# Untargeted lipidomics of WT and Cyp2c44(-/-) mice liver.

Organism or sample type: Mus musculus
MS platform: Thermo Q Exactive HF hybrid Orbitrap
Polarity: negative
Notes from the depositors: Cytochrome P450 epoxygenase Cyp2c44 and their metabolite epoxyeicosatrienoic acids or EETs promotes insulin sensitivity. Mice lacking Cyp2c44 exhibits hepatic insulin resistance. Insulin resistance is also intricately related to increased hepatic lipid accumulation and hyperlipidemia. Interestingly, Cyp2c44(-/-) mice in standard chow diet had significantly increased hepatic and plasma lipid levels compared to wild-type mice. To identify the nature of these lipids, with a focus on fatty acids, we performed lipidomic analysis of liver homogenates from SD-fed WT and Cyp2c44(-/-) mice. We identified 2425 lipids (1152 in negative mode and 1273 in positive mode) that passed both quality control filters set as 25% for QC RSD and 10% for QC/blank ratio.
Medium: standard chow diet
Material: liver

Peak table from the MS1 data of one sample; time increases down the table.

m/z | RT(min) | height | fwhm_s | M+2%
556.317 | 5.44 | 4.5e5 | 6 | -
568.326 | 5.44 | 4.1e5 | 5 | -
514.374 | 5.44 | 3.8e5 | 9 | -
319.228 | 5.44 | 2.8e5 | 6 | -
283.228 | 5.44 | 2.0e5 | 6 | -
548.299 | 5.44 | 1.6e5 | 5 | -
554.309 | 5.46 | 9.7e5 | 7 | -
528.310 | 5.46 | 8.5e5 | 5 | -
922.458 | 5.46 | 6.4e5 | 19 | 18
269.212 | 5.46 | 4.4e5 | 7 | -
531.347 | 5.46 | 3.8e5 | 5 | -
684.410 | 5.46 | 2.8e5 | 22 | -
1057.648 | 5.46 | 2.1e5 | 5 | -
682.394 | 5.46 | 1.7e5 | 6 | -
368.281 | 5.48 | 4.6e5 | 5 | -
668.379 | 5.48 | 2.5e5 | 6 | -
948.474 | 5.48 | 2.1e5 | 16 | -
257.212 | 5.48 | 1.1e5 | 15 | -
342.265 | 5.50 | 2.1e5 | 5 | -
321.211 | 5.50 | 2.0e5 | 5 | -
323.260 | 5.50 | 2.0e5 | 6 | -
698.425 | 5.50 | 1.8e5 | 8 | -
738.421 | 5.50 | 1.8e5 | 6 | -
676.384 | 5.52 | 1.4e5 | 8 | -
458.274 | 5.54 | 1.3e6 | 5 | -
423.349 | 5.54 | 1.0e6 | 6 | -
752.436 | 5.54 | 9.6e5 | 7 | 16
546.319 | 5.54 | 7.2e5 | 5 | -
384.259 | 5.54 | 7.1e5 | 4 | -
484.331 | 5.54 | 4.2e5 | 5 | -
857.431 | 5.54 | 3.0e5 | 6 | -
564.332 | 5.54 | 2.3e5 | 5 | -
313.276 | 5.54 | 1.7e5 | 9 | -
241.145 | 5.54 | 1.5e5 | 23 | -
620.358 | 5.54 | 1.3e5 | 7 | -
546.282 | 5.56 | 1.2e6 | 9 | -
421.333 | 5.56 | 9.2e5 | 6 | -
373.260 | 5.56 | 8.8e5 | 5 | -
550.316 | 5.56 | 7.6e5 | 9 | -
931.581 | 5.56 | 6.8e5 | 6 | -
417.287 | 5.56 | 5.9e5 | 5 | -
464.266 | 5.56 | 4.7e5 | 5 | -
979.578 | 5.56 | 3.1e5 | 6 | -
397.297 | 5.56 | 3.0e5 | 8 | -
592.289 | 5.56 | 1.9e5 | 5 | -
562.255 | 5.56 | 1.9e5 | 8 | -
311.260 | 5.56 | 1.7e5 | 11 | -
504.310 | 5.58 | 1.4e6 | 5 | -
475.707 | 5.58 | 8.9e5 | 7 | -
480.903 | 5.58 | 8.6e5 | 7 | -
1436.897 | 5.58 | 7.5e5 | 5 | -
321.244 | 5.58 | 5.6e5 | 5 | -
506.327 | 5.58 | 4.2e5 | 6 | -
999.644 | 5.58 | 2.5e5 | 14 | -
578.218 | 5.58 | 2.4e5 | 6 | -
727.497 | 5.58 | 1.6e5 | 7 | -
282.252 | 5.58 | 1.1e5 | 22 | -
584.357 | 5.60 | 1.0e6 | 5 | -
599.321 | 5.60 | 5.7e5 | 6 | -
353.307 | 5.61 | 1.1e6 | 6 | -
580.326 | 5.61 | 5.5e5 | 6 | -
651.445 | 5.61 | 3.2e5 | 6 | -
650.368 | 5.63 | 1.2e6 | 6 | -
463.284 | 5.63 | 6.0e5 | 5 | -
652.383 | 5.63 | 5.5e5 | 6 | -
666.362 | 5.63 | 2.9e5 | 8 | -
445.309 | 5.63 | 2.1e5 | 5 | -
299.223 | 5.63 | 1.2e5 | 25 | -
339.234 | 5.65 | 9.6e5 | 5 | -
557.363 | 5.65 | 9.4e5 | 5 | -
451.344 | 5.65 | 8.9e5 | 13 | -
251.202 | 5.65 | 7.6e5 | 6 | -
351.128 | 5.65 | 6.9e5 | 6 | -
668.378 | 5.65 | 3.1e5 | 5 | -
297.208 | 5.65 | 1.6e5 | 10 | -
667.443 | 5.65 | 1.1e5 | 15 | -
215.093 | 5.67 | 6.4e5 | 41 | -
243.160 | 5.67 | 1.7e5 | 17 | -
979.524 | 5.67 | 1.3e5 | 14 | -
442.363 | 5.67 | 1.3e5 | 8 | -
681.297 | 5.69 | 1.6e6 | 5 | -
676.420 | 5.69 | 2.9e5 | 7 | -
295.229 | 5.71 | 1.6e6 | 7 | -
385.260 | 5.71 | 1.5e6 | 4 | -
576.331 | 5.71 | 1.2e6 | 10 | -
355.323 | 5.71 | 1.0e6 | 7 | -
311.224 | 5.71 | 6.4e5 | 11 | -
454.363 | 5.71 | 6.1e5 | 20 | -
479.375 | 5.71 | 5.6e5 | 18 | -
496.305 | 5.71 | 5.5e5 | 6 | -
389.284 | 5.71 | 4.0e5 | 7 | -
503.316 | 5.71 | 3.3e5 | 4 | -
351.291 | 5.71 | 2.3e5 | 4 | -
399.312 | 5.71 | 2.2e5 | 19 | -
371.259 | 5.73 | 9.1e5 | 4 | -
569.406 | 5.73 | 5.0e5 | 18 | -
415.199 | 5.73 | 4.6e5 | 8 | -
367.250 | 5.73 | 4.1e5 | 4 | -
467.337 | 5.73 | 3.7e5 | 21 | -
613.432 | 5.73 | 3.7e5 | 24 | -
511.367 | 5.73 | 3.3e5 | 21 | -
611.417 | 5.73 | 3.0e5 | 17 | -
341.234 | 5.73 | 2.4e5 | 17 | -
523.366 | 5.73 | 2.4e5 | 18 | -
643.479 | 5.73 | 2.3e5 | 14 | -
377.182 | 5.73 | 2.1e5 | 9 | -
496.373 | 5.73 | 2.0e5 | 20 | -
457.208 | 5.73 | 1.8e5 | 27 | -
571.423 | 5.73 | 1.7e5 | 15 | -
539.360 | 5.73 | 1.6e5 | 9 | -
265.148 | 5.75 | 1.1e6 | 16 | -
473.283 | 5.75 | 1.1e6 | 16 | -
557.327 | 5.75 | 1.1e6 | 6 | -
539.396 | 5.75 | 9.1e5 | 21 | -
257.228 | 5.75 | 8.7e5 | 4 | -
287.223 | 5.75 | 8.1e5 | 4 | -
432.280 | 5.75 | 8.1e5 | 4 | -
369.205 | 5.75 | 7.6e5 | 4 | -
397.260 | 5.75 | 6.7e5 | 5 | -
413.328 | 5.75 | 6.4e5 | 9 | -
413.364 | 5.75 | 5.9e5 | 15 | -
327.291 | 5.75 | 5.7e5 | 7 | -
579.427 | 5.75 | 4.7e5 | 21 | -
595.422 | 5.75 | 4.5e5 | 20 | -
581.407 | 5.75 | 4.0e5 | 19 | -
471.406 | 5.75 | 4.0e5 | 6 | -
639.448 | 5.75 | 3.7e5 | 21 | -
625.432 | 5.75 | 3.6e5 | 16 | -
391.162 | 5.75 | 3.5e5 | 18 | -
385.297 | 5.75 | 3.1e5 | 22 | -
353.201 | 5.75 | 2.9e5 | 13 | -
435.188 | 5.75 | 2.9e5 | 6 | -
429.213 | 5.75 | 2.7e5 | 20 | -
445.245 | 5.75 | 2.6e5 | 5 | -
599.417 | 5.75 | 2.6e5 | 26 | -
447.188 | 5.75 | 2.4e5 | 6 | -
695.474 | 5.75 | 2.3e5 | 12 | -
636.389 | 5.75 | 2.3e5 | 5 | -
567.390 | 5.75 | 2.3e5 | 18 | -
291.146 | 5.75 | 2.2e5 | 24 | -
499.402 | 5.75 | 2.2e5 | 26 | -
542.416 | 5.75 | 2.2e5 | 13 | -
275.151 | 5.75 | 2.1e5 | 10 | -
671.474 | 5.75 | 2.1e5 | 11 | -
426.331 | 5.75 | 2.1e5 | 10 | -
669.458 | 5.75 | 2.1e5 | 29 | -
657.457 | 5.75 | 2.1e5 | 15 | -
543.427 | 5.75 | 2.0e5 | 17 | -
713.521 | 5.75 | 1.9e5 | 17 | -
399.166 | 5.75 | 1.9e5 | 4 | -
389.147 | 5.75 | 1.8e5 | 6 | -
543.391 | 5.75 | 1.8e5 | 12 | -
564.331 | 5.76 | 1.4e6 | 5 | -
497.386 | 5.76 | 1.0e6 | 17 | -
483.369 | 5.76 | 1.0e6 | 33 | -
890.468 | 5.76 | 9.7e5 | 18 | -
578.310 | 5.76 | 9.6e5 | 7 | -
580.326 | 5.76 | 8.9e5 | 5 | -
553.412 | 5.76 | 8.3e5 | 18 | -
525.381 | 5.76 | 8.2e5 | 13 | -
427.343 | 5.76 | 7.7e5 | 33 | -
469.354 | 5.76 | 6.9e5 | 19 | -
550.352 | 5.76 | 5.7e5 | 6 | -
510.390 | 5.76 | 5.5e5 | 16 | -
359.207 | 5.76 | 5.4e5 | 7 | -
527.396 | 5.76 | 5.3e5 | 19 | -
583.422 | 5.76 | 5.3e5 | 24 | -
325.276 | 5.76 | 5.3e5 | 7 | -
609.437 | 5.76 | 5.0e5 | 19 | -
485.385 | 5.76 | 5.0e5 | 18 | -
471.370 | 5.76 | 4.9e5 | 13 | -
535.401 | 5.76 | 4.5e5 | 17 | -
594.341 | 5.76 | 4.4e5 | 7 | -
323.260 | 5.76 | 4.2e5 | 4 | -
451.380 | 5.76 | 4.0e5 | 10 | -
551.396 | 5.76 | 3.9e5 | 20 | -
537.381 | 5.76 | 3.4e5 | 21 | -
507.370 | 5.76 | 3.4e5 | 11 | -
555.427 | 5.76 | 3.4e5 | 11 | -
453.396 | 5.76 | 3.0e5 | 9 | -
621.438 | 5.76 | 2.9e5 | 17 | -
580.362 | 5.76 | 2.9e5 | 6 | -
739.537 | 5.76 | 2.5e5 | 9 | -
637.433 | 5.76 | 2.3e5 | 15 | -
570.446 | 5.76 | 2.3e5 | 10 | -
523.436 | 5.76 | 2.2e5 | 21 | -
563.395 | 5.76 | 1.9e5 | 9 | -
737.521 | 5.76 | 1.9e5 | 10 | -
259.155 | 5.76 | 1.9e5 | 17 | -
892.477 | 5.76 | 1.8e5 | 10 | -
681.458 | 5.76 | 1.8e5 | 14 | -
607.423 | 5.76 | 1.8e5 | 11 | -
642.467 | 5.76 | 1.7e5 | 12 | -
596.357 | 5.78 | 9.4e5 | 14 | -
520.305 | 5.78 | 8.9e5 | 6 | -
443.302 | 5.78 | 7.5e5 | 5 | -
417.287 | 5.78 | 6.3e5 | 6 | -
455.339 | 5.78 | 4.4e5 | 8 | -
697.490 | 5.78 | 2.5e5 | 21 | -
709.490 | 5.78 | 2.3e5 | 20 | -
